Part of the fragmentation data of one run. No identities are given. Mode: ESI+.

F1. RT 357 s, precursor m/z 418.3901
mz = { 112.8454,115.0249,134.9027,196.1158,226.1868,235.0782,246.1445,277.1740,312.3231,336.1646,337.1360,347.0595,357.1389,360.1686,375.1263,379.6729,388.7189,390.2978,399.3256,412.1935,416.2660,418.3854 };
RelativeIntensity = { 0.11,0.11,0.09,0.10,0.10,0.12,0.10,0.11,0.28,0.10,0.13,0.11,0.11,0.12,0.11,0.09,0.11,0.10,0.12,0.10,0.11,1.00 };

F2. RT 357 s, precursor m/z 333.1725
mz = { 108.0518,117.0529,140.9134,145.1044,199.1570,227.7910,244.1907,253.1629,253.2195,253.2569,253.7808,254.0979,254.2153,255.1967,266.7086,268.0330,271.8685,273.0182,280.2839,291.1490,313.1963,331.1892 };
RelativeIntensity = { 0.27,0.33,0.30,0.27,0.43,0.44,0.12,0.39,1.00,0.35,0.15,0.26,0.38,0.39,0.28,0.34,0.07,0.21,0.17,0.25,0.22,0.44 };

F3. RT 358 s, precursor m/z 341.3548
mz = { 106.0463,125.0550,149.0214,162.9547,179.1077,190.0844,240.2942,255.8490,268.0070,279.1922,280.1541,282.2747,295.1768,296.1761,296.2930,298.2862,299.1771,324.2599,339.1891,339.2588,339.3380,341.3518 };
RelativeIntensity = { 0.05,0.06,0.06,0.06,0.04,0.05,0.05,0.05,0.06,0.09,0.05,0.08,0.05,0.06,0.24,0.06,0.05,0.05,0.06,0.06,0.05,1.00 };

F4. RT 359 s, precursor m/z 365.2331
mz = { 107.0859,132.0997,157.0990,177.0097,179.1530,180.9823,199.0419,208.0678,213.1829,216.9976,282.2779,323.2072,325.1421,331.1916,335.1548,335.6833,349.2096,362.1922,363.1851,363.2201,363.2583,365.2383 };
RelativeIntensity = { 0.34,0.49,0.33,0.35,0.33,0.40,0.29,0.31,0.34,0.35,1.00,0.38,0.28,0.31,0.39,0.32,0.42,0.36,0.30,0.54,0.31,0.92 };

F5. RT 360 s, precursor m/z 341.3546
mz = { 96.8970,152.0639,163.0742,171.0686,172.0983,233.0658,237.2468,261.1800,277.2007,281.0777,281.2078,296.2904,297.2904,301.0700,303.2321,305.2072,321.2603,322.2956,339.2228,339.2571,339.3396,341.3518 };
RelativeIntensity = { 0.10,0.11,0.12,0.21,0.11,0.10,0.16,0.10,0.06,0.10,0.14,0.16,0.12,0.13,0.13,0.15,0.08,0.13,0.14,0.12,0.13,1.00 };

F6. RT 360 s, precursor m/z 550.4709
mz = { 113.9942,188.1059,207.1303,211.1654,225.1407,276.1613,281.2379,304.2033,305.2177,312.3233,317.2457,345.1346,350.0732,383.1697,457.1385,458.1698,507.3243,513.3939,520.0258,547.3626,548.3506,550.4644 };
RelativeIntensity = { 0.21,0.27,0.26,0.21,0.20,0.22,0.22,0.27,0.23,0.24,0.24,0.22,0.21,0.23,0.21,0.24,0.21,0.26,0.31,0.24,0.28,1.00 };

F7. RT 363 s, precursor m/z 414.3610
mz = { 100.0508,105.0690,109.0991,121.0724,123.1109,185.1560,230.9892,245.1839,287.1660,295.2624,315.1930,322.1419,331.1917,341.0868,359.0781,363.1815,366.6791,372.1643,380.3443,400.3246,411.3174,414.3564 };
RelativeIntensity = { 0.16,0.14,0.13,0.21,0.16,0.18,0.20,0.19,0.17,0.18,0.18,0.13,0.14,0.14,0.18,0.16,0.24,0.15,0.19,0.16,0.17,1.00 };

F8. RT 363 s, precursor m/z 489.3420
mz = { 193.0511,195.1000,203.1823,211.0670,216.9508,227.1278,232.1551,257.1495,257.1750,266.9427,327.1585,345.2002,355.1480,383.1556,407.2389,423.3473,451.3158,476.8311,487.0632,487.3432,487.8189,489.3392 };
RelativeIntensity = { 0.15,0.19,0.16,0.18,0.17,0.16,0.15,0.24,0.20,0.16,0.16,0.16,0.19,0.21,0.17,0.17,0.18,0.16,0.21,0.22,0.22,1.00 };

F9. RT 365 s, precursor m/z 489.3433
mz = { 192.9404,225.1106,266.2147,285.1896,307.1606,310.8829,311.2150,315.8043,320.1160,322.9530,340.3298,349.1760,365.1472,367.1248,382.3675,383.1476,384.3834,391.1514,427.1966,463.7539,469.3594,489.3376 };
RelativeIntensity = { 0.28,0.28,0.26,0.24,0.27,0.24,0.24,0.30,0.34,0.28,0.24,0.26,0.36,0.25,0.41,0.25,0.24,0.24,0.28,0.28,0.25,1.00 };

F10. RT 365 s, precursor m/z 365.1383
mz = { 137.0587,177.0415,193.1506,210.1514,218.0720,231.1203,244.9938,250.8788,267.1573,267.2712,275.1270,285.2738,288.7330,290.1889,297.0295,307.2410,318.2637,321.9669,327.2043,363.2080,363.3256,365.1365 };
RelativeIntensity = { 0.03,0.03,0.03,0.04,0.05,0.04,0.05,0.03,0.03,0.04,0.03,0.04,0.05,0.05,0.03,0.05,0.04,0.04,0.08,0.04,0.05,1.00 };

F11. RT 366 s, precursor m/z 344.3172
mz = { 105.0347,106.0832,109.0970,151.1107,163.0385,163.0769,163.8068,164.0811,181.1269,201.1110,267.2712,271.1472,278.8398,282.2766,283.2603,284.2663,295.1837,297.2971,327.1968,342.2750,342.3493,344.3164 };
RelativeIntensity = { 0.11,0.07,0.09,0.08,0.10,0.17,0.08,0.10,0.09,0.10,0.08,0.07,0.07,0.08,0.24,0.09,0.10,0.13,0.09,0.14,0.16,1.00 };

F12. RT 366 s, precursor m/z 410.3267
mz = { 116.1053,121.1031,132.0989,137.0028,185.1749,215.1196,243.1904,293.2175,299.9625,308.2884,310.3009,331.2749,334.3064,351.2880,363.1245,367.1404,368.1554,371.1524,406.7450,408.1792,408.3079,410.3205 };
RelativeIntensity = { 0.10,0.08,0.16,0.07,0.07,0.08,0.08,0.10,0.06,0.16,0.09,0.06,0.09,0.09,0.09,0.10,0.08,0.09,0.07,0.08,0.08,1.00 };

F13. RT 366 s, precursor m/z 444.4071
mz = { 150.9737,155.0603,227.0527,246.0759,269.1779,283.2619,283.2874,284.2607,295.1871,337.0923,356.2101,357.1451,359.1610,382.3690,387.2098,387.2764,398.1693,406.1633,425.4381,441.4055,442.3091,444.4016 };
RelativeIntensity = { 0.14,0.20,0.14,0.15,0.18,0.28,0.18,0.15,0.15,0.16,0.15,0.14,0.16,0.19,0.16,0.18,0.19,0.14,0.18,0.16,0.18,1.00 };

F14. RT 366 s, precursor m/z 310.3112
mz = { 106.0689,111.9845,135.0430,146.0698,161.0963,162.0971,185.0278,187.0918,187.9994,193.0566,197.0674,197.1820,239.1172,249.1669,257.2196,269.2726,271.1668,273.1926,277.2172,280.3073,294.3158,294.8453 };
RelativeIntensity = { 0.67,0.56,1.00,0.53,0.60,0.69,0.68,0.45,0.41,0.53,0.48,0.54,0.47,0.52,0.53,0.61,0.53,0.56,0.48,0.47,0.47,0.71 };

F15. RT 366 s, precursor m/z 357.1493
mz = { 92.0575,105.0323,131.1522,153.0865,181.0787,247.1886,269.2430,286.9232,295.2179,297.2868,298.9224,300.9560,313.3583,314.1938,338.3467,340.2823,341.3110,346.7705,351.1910,355.1442,355.2717,357.1472 };
RelativeIntensity = { 0.16,0.14,0.12,0.11,0.12,0.15,0.15,0.14,0.12,0.12,0.13,0.12,0.16,0.16,0.11,0.12,0.15,0.11,0.12,0.13,0.11,1.00 };

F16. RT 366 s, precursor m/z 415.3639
mz = { 187.1082,189.0651,200.0090,234.2338,245.2213,254.1456,262.1134,268.1862,268.2938,284.2126,289.0374,295.2607,308.3023,311.1077,321.3886,335.1912,357.2024,362.2036,390.1879,396.2812,410.7485,413.3137 };
RelativeIntensity = { 0.18,0.14,0.16,0.19,0.17,0.16,0.15,0.18,0.18,0.21,0.18,1.00,0.15,0.15,0.21,0.17,0.16,0.20,0.18,0.16,0.15,0.16 };

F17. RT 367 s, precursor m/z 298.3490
mz = { 95.0857,111.0871,163.0488,163.0666,164.9808,179.1798,193.1591,194.0119,205.1873,213.9771,214.1140,215.9701,230.1402,241.0076,247.0950,255.0064,258.2519,278.2323,283.2407,296.2723 };
RelativeIntensity = { 0.76,0.81,0.62,0.27,0.46,0.78,0.14,0.71,0.71,0.37,0.94,0.56,0.54,0.86,0.70,0.40,0.38,1.00,0.86,0.38 };

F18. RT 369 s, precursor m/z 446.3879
mz = { 141.1617,184.0717,203.1879,281.2478,283.2639,285.0924,338.3394,353.1294,356.3229,364.1607,383.7012,386.1807,387.1590,388.1935,407.1305,409.2133,424.7120,426.3212,444.2618,444.3646,444.4014,446.3855 };
RelativeIntensity = { 0.22,0.33,0.33,0.42,0.26,0.27,0.29,0.23,0.26,0.32,0.22,0.26,0.28,0.24,0.24,0.29,0.25,0.31,0.33,0.54,0.65,1.00 };

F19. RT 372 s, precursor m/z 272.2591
mz = { 93.0357,155.1394,158.9552,176.0022,211.1969,212.0219,213.1216,217.1059,229.2137,237.2219,238.2222,251.0550,255.2283,265.2057,270.3151,272.2630 };
RelativeIntensity = { 0.33,0.23,0.21,0.30,0.23,0.26,0.21,0.29,0.32,0.33,0.17,0.32,0.32,0.26,0.28,1.00 };

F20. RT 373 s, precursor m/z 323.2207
mz = { 138.9688,172.1713,188.1331,195.1193,220.1104,234.0754,248.1877,249.1983,275.1302,279.2288,284.2931,287.2030,302.8924,313.3759,320.6967,321.2399,323.2163 };
RelativeIntensity = { 0.11,0.02,0.10,0.12,0.03,0.03,0.14,0.09,0.17,0.12,0.10,0.11,0.02,0.10,0.12,0.28,1.00 };

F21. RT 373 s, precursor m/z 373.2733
mz = { 169.0571,172.0877,186.0669,241.1711,243.0135,251.9548,278.9229,279.2221,283.2598,295.1939,309.1940,310.3062,333.1459,341.1602,352.1949,355.3429,365.1714,370.3313,371.1579,371.2568,371.3634,373.2690 };
RelativeIntensity = { 0.12,0.23,0.15,0.16,0.12,0.20,0.13,0.15,0.51,0.18,0.23,0.14,0.16,0.15,0.12,0.15,0.14,0.14,0.30,0.14,0.53,1.00 };

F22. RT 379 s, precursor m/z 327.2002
mz = { 92.1014,115.0783,117.0529,122.1566,141.1001,152.8649,161.0978,177.9536,193.1921,196.1437,199.0378,204.1848,209.1025,221.1983,223.0670,269.2498,285.2637,302.2209,309.1853,310.3074,325.3195,327.1967 };
RelativeIntensity = { 0.29,0.24,0.31,0.29,0.26,0.21,0.31,0.20,0.19,0.18,0.48,0.47,0.19,0.31,0.21,0.23,0.26,0.28,0.28,0.22,0.43,1.00 };

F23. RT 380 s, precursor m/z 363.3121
mz = { 94.0193,133.0862,159.1134,168.1785,177.1103,195.1292,212.0134,243.1159,245.1402,249.2202,263.0550,264.3089,296.8511,302.7851,307.1920,315.9495,319.2799,322.1346,345.2490,360.3311,361.2531,363.3083 };
RelativeIntensity = { 0.78,0.73,0.57,0.60,0.72,1.00,0.90,0.53,0.77,0.75,0.77,0.70,0.55,0.72,0.55,0.90,0.87,0.93,0.53,0.58,0.65,0.62 };

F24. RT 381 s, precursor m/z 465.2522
mz = { 124.9683,155.1024,204.0541,207.1274,231.9248,268.2971,317.1748,326.9714,346.0706,367.1290,369.2293,371.1579,383.1559,385.2912,386.2961,387.2929,406.1629,423.1877,425.1905,434.0940,440.1480,463.2659 };
RelativeIntensity = { 0.11,0.12,0.12,0.18,0.13,0.11,0.13,0.11,0.13,0.12,0.11,0.12,0.11,1.00,0.19,0.12,0.11,0.11,0.19,0.13,0.11,0.13 };

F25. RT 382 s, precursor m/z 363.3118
mz = { 167.0140,195.1269,212.9854,218.0720,229.1418,325.1315,331.1664,336.2963,360.2708,361.1818,361.2350,363.3138 };
RelativeIntensity = { 0.56,0.37,0.09,0.40,0.43,0.48,0.21,0.54,0.18,0.40,0.37,1.00 };

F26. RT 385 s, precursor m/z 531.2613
mz = { 142.9369,155.0776,177.1156,201.1815,222.2088,227.1217,274.7210,283.8201,303.1938,311.2235,313.2244,319.2266,320.2194,390.2568,415.7854,471.3170,475.0291,500.8318,515.3389,529.3445,529.4084,531.2554 };
RelativeIntensity = { 0.04,0.04,0.04,0.04,0.04,0.04,0.04,0.06,0.04,0.04,0.05,0.07,0.04,0.04,0.04,0.04,0.04,0.04,0.04,0.08,0.04,1.00 };

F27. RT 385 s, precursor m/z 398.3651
mz = { 95.0565,114.0983,121.1052,122.0950,145.0421,198.0884,201.1985,203.8778,255.8553,266.1823,270.0635,296.2888,309.1940,309.2751,309.3550,310.3049,311.3065,340.1501,380.2510,381.3190,392.9603,398.3618 };
RelativeIntensity = { 0.05,0.05,0.08,0.07,0.06,0.08,0.06,0.08,0.05,0.06,0.06,0.09,0.07,0.35,0.05,0.10,0.07,0.06,0.05,0.06,0.07,1.00 };

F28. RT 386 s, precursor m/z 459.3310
mz = { 154.1026,222.9778,227.0587,229.0814,232.1308,275.0312,279.1523,313.1293,326.3107,333.1393,369.1551,370.3619,371.1628,372.1758,374.1479,376.1678,398.9996,401.4880,407.2468,414.1354,457.3009,459.3278 };
RelativeIntensity = { 0.14,0.11,0.13,0.15,0.15,0.15,0.11,0.12,0.11,0.11,0.15,0.13,0.14,0.15,0.11,0.13,0.13,0.11,0.13,0.12,0.17,1.00 };

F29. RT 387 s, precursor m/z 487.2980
mz = { 107.0817,133.0862,177.1103,208.1309,213.2134,218.1454,221.8707,231.0284,239.1453,240.1510,265.1475,301.2818,334.0917,383.1637,407.2749,407.3350,408.3394,428.3987,477.7743,485.2890,485.7549,485.7945 };
RelativeIntensity = { 0.09,0.30,0.13,0.10,0.09,0.10,0.09,0.10,0.16,0.10,0.09,0.12,0.09,0.14,0.11,1.00,0.30,0.09,0.12,0.54,0.13,0.22 };

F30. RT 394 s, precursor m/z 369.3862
mz = { 115.0845,128.0348,135.0368,135.0854,169.0856,255.1491,265.8804,278.9661,280.2306,282.2795,283.2589,307.0874,309.2815,324.3236,325.3170,326.3258,327.1979,343.3276,345.1935,358.3391,367.2666,369.3818 };
RelativeIntensity = { 0.04,0.04,0.03,0.04,0.03,0.04,0.03,0.04,0.03,0.03,0.03,0.03,0.03,0.18,0.03,0.03,0.03,0.03,0.04,0.04,0.03,1.00 };

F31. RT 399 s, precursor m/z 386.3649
mz = { 107.0322,111.1142,116.1052,177.1684,192.1890,209.1570,282.0523,283.2568,295.0294,297.2776,301.9299,311.2723,324.1125,324.3212,325.2377,325.8346,342.9671,343.2030,346.6848,384.3381,384.3958,386.3647 };
RelativeIntensity = { 0.09,0.07,0.11,0.09,0.08,0.08,0.08,0.08,0.09,0.54,0.11,0.08,0.09,0.19,0.24,0.08,0.09,0.11,0.10,0.08,0.08,1.00 };

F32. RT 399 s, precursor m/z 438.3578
mz = { 132.0984,140.0618,175.1505,188.1003,199.9892,221.1420,233.1628,259.1990,261.1315,270.0307,278.1954,289.1625,307.2687,309.2740,309.2881,315.1794,333.1901,341.3881,400.2049,433.3268,436.3647,438.3516 };
RelativeIntensity = { 0.10,0.08,0.07,0.07,0.06,0.06,0.07,0.05,0.06,0.05,0.06,0.05,0.06,0.07,0.08,0.13,0.14,0.06,0.06,0.07,0.05,1.00 };

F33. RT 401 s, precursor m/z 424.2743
mz = { 113.8837,198.1865,222.1376,265.2416,277.8802,298.1625,321.2352,324.3161,324.3412,329.6866,341.2816,351.2432,359.1912,359.3156,385.1817,386.7518,413.2842,416.1670,421.7551,422.2505,422.2955,424.2702 };
RelativeIntensity = { 0.08,0.08,0.11,0.09,0.09,0.10,0.10,0.11,0.10,0.09,0.09,0.08,0.10,0.11,0.12,0.08,0.09,0.08,0.13,0.08,0.08,1.00 };

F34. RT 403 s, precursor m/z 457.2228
mz = { 103.9011,110.0677,142.9386,178.1711,195.9401,222.0543,222.9656,240.9916,257.1873,326.3038,362.2068,375.1991,377.3327,379.1725,382.8941,397.1736,398.9951,422.3235,439.1816,454.3940,455.3083,457.2163 };
RelativeIntensity = { 0.10,0.10,0.11,0.14,0.10,0.10,0.11,0.10,0.10,0.11,0.11,0.10,0.10,0.10,0.10,0.12,0.10,0.12,0.11,0.11,0.11,1.00 };

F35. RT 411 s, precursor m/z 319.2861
mz = { 89.0558,133.0965,134.8449,137.1285,151.0923,153.1012,189.1198,223.1680,242.0867,286.2257,308.7357,317.1249,317.2176 };
RelativeIntensity = { 0.76,0.98,0.17,0.85,0.69,0.67,0.96,0.39,1.00,0.65,0.81,0.39,0.72 };

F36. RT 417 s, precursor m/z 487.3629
mz = { 97.0989,133.0885,155.1074,166.0894,176.9912,188.0991,271.1636,277.1973,299.2012,321.1568,338.2076,340.2823,343.2122,347.2340,398.9679,407.3192,419.2746,473.3477,484.3745,485.2397,485.3123,487.3586 };
RelativeIntensity = { 0.05,0.06,0.04,0.05,0.04,0.05,0.04,0.04,0.05,0.05,0.05,0.06,0.04,0.05,0.05,0.04,0.05,0.05,0.05,0.05,0.05,1.00 };

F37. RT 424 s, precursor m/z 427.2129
mz = { 107.0837,129.9151,142.9361,143.0927,146.0864,167.0009,295.3235,307.2057,308.2635,310.3109,311.2933,315.3798,320.1727,324.3204,341.2186,347.2557,365.1900,367.2047,368.2312,394.9467,425.3801,427.2090 };
RelativeIntensity = { 0.05,0.05,0.12,0.05,0.07,0.04,0.04,0.04,0.05,0.05,0.06,0.04,0.06,0.07,0.04,0.05,0.05,0.05,0.04,0.06,0.04,1.00 };

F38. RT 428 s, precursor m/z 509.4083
mz = { 87.0428,119.0865,133.0884,142.9288,148.0755,155.0975,177.1131,191.1094,206.1604,211.0902,227.2310,271.2602,311.3220,319.2907,327.2005,328.1925,375.1651,397.2690,451.3328,465.2685,470.3132,507.2144 };
RelativeIntensity = { 0.38,0.45,0.50,0.42,0.43,0.43,0.49,0.44,0.44,0.41,0.43,0.79,0.38,0.40,1.00,0.59,0.45,0.39,0.39,0.43,0.43,0.43 };

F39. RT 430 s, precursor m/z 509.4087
mz = { 147.1130,174.0250,196.0795,253.1090,253.1754,256.9195,258.8690,272.2590,281.1006,287.6989,297.8771,327.1961,365.2587,369.2897,373.1628,373.1898,377.3341,449.2549,451.2181,476.4395,507.2903,507.3327 };
RelativeIntensity = { 0.38,0.31,0.42,0.34,0.35,0.36,0.34,0.51,0.42,0.49,0.48,0.47,0.34,1.00,0.39,0.34,0.33,0.92,0.36,0.35,0.41,0.77 };

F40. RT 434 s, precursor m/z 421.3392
mz = { 149.0190,175.0400,199.1121,223.1145,242.0806,244.1379,285.1125,288.8649,290.2839,294.3124,319.2728,327.2952,329.2424,348.0466,353.2747,359.2213,367.1060,381.1947,383.3313,389.2136,419.2712,421.3394 };
RelativeIntensity = { 0.08,0.09,0.10,0.10,0.07,0.07,0.10,0.10,0.08,0.13,0.06,0.09,0.07,0.06,0.09,0.07,0.06,0.09,0.08,0.06,0.09,1.00 };

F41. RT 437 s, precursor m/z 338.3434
mz = { 97.0655,121.0789,155.0949,163.0994,165.0930,189.1444,212.0337,223.2453,239.2340,247.2323,251.1814,263.0001,265.2492,277.2071,278.2353,279.1289,303.3081,318.2849,321.3102,336.1866,336.2522,336.2887 };
RelativeIntensity = { 1.00,0.63,0.72,0.81,0.98,0.98,0.96,0.70,0.85,0.80,0.74,0.70,0.83,0.76,0.67,0.65,0.87,0.72,0.78,0.74,0.89,0.80 };

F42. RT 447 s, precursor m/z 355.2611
mz = { 90.9249,103.0369,103.9926,113.0802,114.0835,115.0570,200.2455,201.0145,232.8106,265.2528,266.2701,293.1937,295.2810,313.1823,313.2847,338.3425,339.2824,339.3361,353.2585,353.3099,353.3585,355.2605 };
RelativeIntensity = { 0.05,0.04,0.05,0.05,0.04,0.05,0.04,0.06,0.04,0.08,0.04,0.04,0.04,0.04,0.07,0.12,0.05,0.05,0.13,0.05,0.04,1.00 };

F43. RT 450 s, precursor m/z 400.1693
mz = { 138.9734,192.1394,215.0552,261.0734,266.0912,272.1506,278.0691,278.7465,280.0638,283.2602,290.7143,291.2303,296.2888,322.6668,341.2077,342.2231,353.7088,384.1996,398.3039,398.3317,398.4270,400.1717 };
RelativeIntensity = { 0.45,0.33,0.43,0.50,0.54,0.47,0.33,0.43,0.55,0.37,0.49,0.49,0.36,0.49,0.49,0.49,0.41,0.91,0.45,0.45,0.62,1.00 };

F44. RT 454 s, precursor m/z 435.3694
mz = { 133.0848,145.0995,234.1117,239.1504,240.1551,266.1626,293.1660,325.1992,329.3178,339.2849,341.3106,342.1531,349.0085,369.3052,370.2955,373.3165,391.3480,402.3015,413.1393,415.3346,433.2520,435.3657 };
RelativeIntensity = { 0.33,0.28,0.24,0.31,0.29,0.32,0.24,0.27,0.25,0.25,0.24,0.29,0.25,0.32,0.25,0.29,0.26,0.27,0.25,0.34,0.29,1.00 };

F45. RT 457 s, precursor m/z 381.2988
mz = { 109.1013,123.1154,204.1111,244.2159,245.7454,252.9353,281.1846,293.2246,304.3458,313.2142,335.1223,337.1985,339.1753,340.1725,363.2956,377.0836,377.4392,379.1966,379.2581,379.2727,379.3151,381.2967 };
RelativeIntensity = { 0.08,0.11,0.10,0.10,0.10,0.09,0.13,0.11,0.12,0.06,0.13,0.15,0.12,0.09,0.16,0.11,0.08,0.11,0.12,0.09,0.11,1.00 };

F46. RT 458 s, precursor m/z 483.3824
mz = { 134.8960,203.1400,209.7653,217.1094,223.1714,252.8057,266.1633,302.1314,317.1007,319.1764,357.3008,405.3421,417.3092,440.4116,445.1437,467.3361,479.3687,481.2897,481.3080,481.3230,481.3638,483.3811 };
RelativeIntensity = { 0.08,0.08,0.09,0.08,0.08,0.08,0.11,0.07,0.07,0.08,0.08,0.07,0.08,0.07,0.07,0.07,0.08,0.19,0.11,0.08,0.57,1.00 };

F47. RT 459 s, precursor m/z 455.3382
mz = { 94.0774,134.9978,156.1827,173.0685,177.1054,215.1373,218.1223,263.7596,319.1916,332.2216,339.2191,378.2325,394.2205,397.2791,412.2227,413.1768,413.6543,416.2570,440.3574,452.3081,453.3195,455.3331 };
RelativeIntensity = { 0.03,0.02,0.03,0.02,0.02,0.02,0.03,0.02,0.05,0.03,0.02,0.03,0.03,0.05,0.03,0.02,0.02,0.03,0.03,0.07,0.13,1.00 };

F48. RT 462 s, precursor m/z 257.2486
mz = { 95.0875,101.0606,145.1164,176.0155,176.9435,187.9229,205.1927,216.1423,237.2251,255.1077,255.1649,255.2285 };
RelativeIntensity = { 0.56,1.00,0.45,0.31,0.49,0.40,0.56,0.49,0.47,0.43,0.33,0.45 };

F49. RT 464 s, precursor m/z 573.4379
mz = { 79.0877,90.1258,112.9914,123.0800,131.0747,189.0437,190.1229,215.1605,237.2406,265.1639,299.2701,359.1724,399.3099,435.2972,501.5325,554.4678,555.4930,570.4229,570.4894,571.4610,571.8069,573.4309 };
RelativeIntensity = { 0.06,0.08,0.07,0.06,0.06,0.07,0.08,0.08,0.07,0.07,0.07,0.08,0.06,0.09,0.08,0.09,0.06,0.06,0.10,0.08,0.06,1.00 };

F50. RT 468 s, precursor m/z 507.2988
mz = { 119.0879,120.9257,234.9868,240.1893,246.8539,249.2203,256.0400,257.2464,314.0774,321.0712,330.0120,335.2605,339.3028,377.2571,381.4667,423.9002,427.3372,428.3387,429.3348,470.3605,503.7444,505.3519 };
RelativeIntensity = { 0.05,0.06,0.04,0.06,0.05,0.04,0.05,0.06,0.04,0.06,0.06,0.05,0.05,0.05,0.07,0.05,1.00,0.43,0.14,0.05,0.06,0.25 };

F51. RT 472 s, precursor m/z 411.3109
mz = { 82.9769,117.0939,143.0811,169.0210,191.1727,220.1637,227.0889,277.3134,323.2861,337.4141,350.3488,351.2845,353.2267,369.3671,372.3181,374.0366,394.3969,395.3985,408.9875,409.2958,409.4430,411.3062 };
RelativeIntensity = { 0.14,0.13,0.13,0.12,0.11,0.11,0.11,0.13,0.12,0.14,0.16,0.11,0.10,0.10,0.11,0.16,0.12,0.13,0.12,0.12,0.11,1.00 };

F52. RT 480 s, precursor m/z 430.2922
mz = { 199.1236,224.1564,243.1441,254.2505,279.7048,311.2913,312.2991,315.2215,318.2179,339.3215,343.2480,345.6896,366.7633,388.2683,419.3116,419.3809,427.3315,427.3679,428.2674,428.3403,428.4363,430.2887 };
RelativeIntensity = { 0.03,0.03,0.03,0.04,0.04,0.04,0.03,0.03,0.03,0.03,0.04,0.03,0.04,0.04,0.03,0.03,0.05,0.08,0.03,0.07,0.03,1.00 };

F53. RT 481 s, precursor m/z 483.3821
mz = { 168.9666,173.1285,221.0948,227.1308,243.1688,271.0293,421.2933,429.2809,439.0464,441.1339,442.1461,445.3742,446.8076,456.3143,478.2097,478.2663,480.3546,481.3014,481.3628,481.5274,481.8288,483.3800 };
RelativeIntensity = { 0.06,0.07,0.07,0.05,0.07,0.06,0.06,0.07,0.05,0.06,0.06,0.06,0.06,0.06,0.06,0.06,0.06,0.14,0.74,0.05,0.13,1.00 };

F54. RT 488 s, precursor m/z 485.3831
mz = { 142.9315,165.0936,176.1455,191.1484,229.1123,243.1756,323.2260,351.4084,369.9228,399.2394,424.8157,425.2260,426.8856,443.2611,453.3530,465.3556,468.2580,482.2583,482.3652,483.2984,483.3789,485.3800 };
RelativeIntensity = { 0.05,0.05,0.07,0.06,0.06,0.08,0.07,0.06,0.05,0.06,0.07,0.06,0.06,0.07,0.07,0.06,0.09,0.06,0.07,0.06,0.17,1.00 };

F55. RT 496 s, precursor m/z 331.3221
mz = { 127.1447,187.1300,239.2435,271.8819,313.2634,329.1595,329.2136,331.3258 };
RelativeIntensity = { 1.00,0.57,0.51,0.54,0.39,0.46,0.49,0.63 };

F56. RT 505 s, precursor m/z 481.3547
mz = { 133.0923,161.1360,192.1373,230.0679,268.2161,288.9703,307.7755,316.7749,326.1735,404.3212,411.2980,415.2791,416.3668,436.3408,437.2809,451.8368,459.2148,479.1815,479.3362,479.7132,479.7567,481.3533 };
RelativeIntensity = { 0.03,0.06,0.04,0.03,0.04,0.06,0.03,0.04,0.07,0.04,0.03,0.03,0.04,0.03,0.04,0.03,0.03,0.05,0.07,0.04,0.03,1.00 };

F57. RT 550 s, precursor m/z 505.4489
mz = { 111.1493,117.1330,135.0508,143.9375,175.1918,250.7655,267.8478,271.0691,306.3242,360.3752,424.3036,443.4077,472.4845,473.0124,474.0043,502.4040,502.5123,502.5675,502.7566,503.4262,503.4948,503.5265 };
RelativeIntensity = { 0.52,0.65,0.54,0.59,0.71,0.52,0.57,0.50,0.76,0.52,0.67,0.59,0.60,0.49,0.50,0.49,0.85,0.50,0.61,1.00,0.82,0.60 };

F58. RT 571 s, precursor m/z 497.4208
mz = { 135.0057,200.7613,226.9546,259.3211,270.3091,270.9769,305.1621,315.0007,362.9276,367.9991,376.6700,411.0311,464.2860,467.3634,473.1661,494.5658,495.2556,495.2884,495.3246,495.3890,495.5641,497.4163 };
RelativeIntensity = { 0.02,0.02,0.03,0.02,0.03,0.02,0.02,0.05,0.04,0.02,0.02,0.03,0.03,0.03,0.02,0.04,0.04,0.06,0.02,0.03,0.04,1.00 };

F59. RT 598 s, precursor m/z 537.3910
mz = { 137.9645,195.1476,199.0620,247.0108,253.2589,269.2831,273.1603,301.2709,314.0217,316.0139,333.9361,345.7455,362.9206,399.9433,471.7913,473.7992,512.3311,516.1356,534.5167,535.3254,535.4127,537.3856 };
RelativeIntensity = { 0.04,0.05,0.05,0.04,0.04,0.06,0.04,0.04,0.05,0.06,0.04,0.04,0.05,0.04,0.04,0.05,0.04,0.05,0.04,0.06,0.05,1.00 };

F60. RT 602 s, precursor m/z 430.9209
mz = { 158.9656,226.9489,239.0836,254.1554,294.9360,295.3516,428.3045,429.2730,429.3015,429.3884 };
RelativeIntensity = { 0.16,1.00,0.15,0.15,0.17,0.15,0.27,0.22,0.22,0.15 };

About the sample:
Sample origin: Homo sapiens
Mass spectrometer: maXis
Extract: ethanol-water (1:1)
Material: skin swab
Clinical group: healthy
Method: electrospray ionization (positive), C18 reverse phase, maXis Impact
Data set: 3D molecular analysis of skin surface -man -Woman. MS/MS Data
